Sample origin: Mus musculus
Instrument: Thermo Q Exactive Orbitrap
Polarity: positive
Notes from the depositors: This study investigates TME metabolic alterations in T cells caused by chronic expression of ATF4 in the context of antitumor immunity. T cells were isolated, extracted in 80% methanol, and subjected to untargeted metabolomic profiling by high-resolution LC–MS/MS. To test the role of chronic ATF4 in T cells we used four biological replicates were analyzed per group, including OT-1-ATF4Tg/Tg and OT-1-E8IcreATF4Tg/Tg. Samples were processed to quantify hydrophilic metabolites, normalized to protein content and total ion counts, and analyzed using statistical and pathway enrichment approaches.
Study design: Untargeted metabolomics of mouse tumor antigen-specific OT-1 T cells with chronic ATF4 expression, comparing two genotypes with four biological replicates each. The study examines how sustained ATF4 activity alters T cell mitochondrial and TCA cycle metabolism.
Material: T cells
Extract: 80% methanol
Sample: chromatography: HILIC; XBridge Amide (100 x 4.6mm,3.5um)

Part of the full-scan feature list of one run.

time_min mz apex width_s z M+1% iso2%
7.91 128.107 6.7e4 17 - - -
7.91 225.232 5.6e4 8 - - -
7.91 397.333 4.5e4 8 - - -
7.91 298.248 3.8e4 7 - - -
7.91 270.217 3.6e4 7 - - -
7.91 120.102 3.5e4 14 - - -
7.91 151.123 3.3e4 97 - - -
7.91 122.063 3.0e4 73 - - -
7.91 216.159 2.8e4 15 - - -
7.94 102.091 9.0e4 247 - - -
7.94 209.092 8.9e4 342 - - -
7.94 118.082 7.3e4 88 - - -
7.94 252.243 6.6e4 8 - - -
7.94 263.920 6.1e4 14 - - -
7.94 247.946 4.1e4 29 - - -
7.94 279.894 4.0e4 15 - - -
7.94 210.123 2.6e4 92 - - -
7.94 192.102 2.6e4 19 - - -
7.94 152.118 2.3e4 14 - - -
7.94 165.113 2.3e4 8 - - -
7.97 172.169 1.5e5 10 - - -
7.97 211.180 8.2e4 7 - - -
7.97 183.149 7.6e4 12 - - -
7.97 227.248 5.0e4 9 - - -
7.97 321.878 2.6e4 20 - - -
7.97 106.068 2.2e4 10 - - -
8.00 241.191 2.9e5 9 - - -
8.00 213.196 1.7e5 12 - - -
8.00 397.305 7.5e4 9 - - -
8.00 146.117 6.5e4 24 - - -
8.00 166.072 5.9e4 17 - - -
8.00 170.854 4.0e4 29 - - -
8.00 342.180 2.7e4 78 - - -
8.00 153.138 2.7e4 34 - - -
8.00 186.828 2.4e4 9 - - -
8.00 182.118 2.2e4 10 - - -
8.02 257.222 1.9e5 12 - - -
8.02 199.157 1.7e5 7 - - -
8.02 174.132 4.9e4 15 - - -
8.02 287.232 4.1e4 12 - - -
8.02 352.283 3.8e4 15 - - -
8.02 269.107 2.2e4 10 - - -
8.05 158.117 4.2e5 19 1 12 -
8.05 186.162 2.0e5 9 - - -
8.05 123.117 1.5e5 9 - - -
8.05 243.218 6.6e4 9 - - -
8.05 309.228 5.2e4 7 - - -
8.05 168.138 4.7e4 7 - - -
8.05 152.143 4.2e4 56 - - -
8.05 279.194 4.0e4 7 - - -
8.05 120.093 3.3e4 31 - - -
8.05 152.888 2.7e4 26 - - -
8.05 130.106 2.6e4 12 - - -
8.05 189.102 2.5e4 17 - - -
8.05 154.122 2.5e4 15 - - -
8.08 118.082 1.3e5 14 - - -
8.08 560.416 8.8e4 9 - - -
8.08 132.119 7.0e4 49 - - -
8.08 169.133 4.2e4 310 - - -
8.08 216.170 3.9e4 22 - - -
8.08 157.133 3.8e4 90 - - -
8.08 166.053 3.6e4 41 - - -
8.08 200.176 3.4e4 7 - - -
8.08 152.107 3.3e4 26 - - -
8.08 200.128 3.2e4 26 - - -
8.08 123.079 2.9e4 19 - - -
8.08 118.101 2.9e4 26 - - -
8.08 111.092 2.9e4 12 - - -
8.08 222.123 2.7e4 80 - - -
8.08 161.993 2.3e4 22 - - -
8.11 176.164 3.7e5 7 - - -
8.11 118.082 1.2e5 17 - - -
8.11 180.113 2.9e4 17 - - -
8.11 372.231 2.9e4 19 - - -
8.11 156.138 2.8e4 93 - - -
8.11 224.088 1.9e4 12 - - -
8.14 301.284 2.2e5 10 1 17 -
8.14 158.040 5.1e4 15 - - -
8.14 312.264 4.7e4 7 - - -
8.14 269.222 3.6e4 22 - - -
8.14 418.363 3.3e4 8 - - -
8.14 186.087 2.9e4 10 - - -
8.17 118.091 1.5e5 31 1 15 -
8.17 214.191 1.3e5 8 - - -
8.17 449.348 8.4e4 8 - - -
8.17 388.316 5.0e4 8 - - -
8.19 144.102 2.6e5 26 - - -
8.19 271.238 2.4e5 10 1 15 -
8.19 255.243 1.5e5 31 - - -
8.19 263.244 1.4e5 17 - - -
8.19 201.160 1.3e5 15 - - -
8.19 133.031 1.1e5 390 - - -
8.19 315.017 8.4e4 15 - - -
8.19 201.168 3.0e4 25 - - -
8.19 216.123 2.5e4 15 - - -
8.22 78.956 1.2e5 37 - - -
8.22 83.063 3.4e4 10 - - -
8.22 112.076 3.1e4 97 - - -
8.22 121.974 2.5e4 26 - - -
8.22 241.154 2.2e4 15 - - -
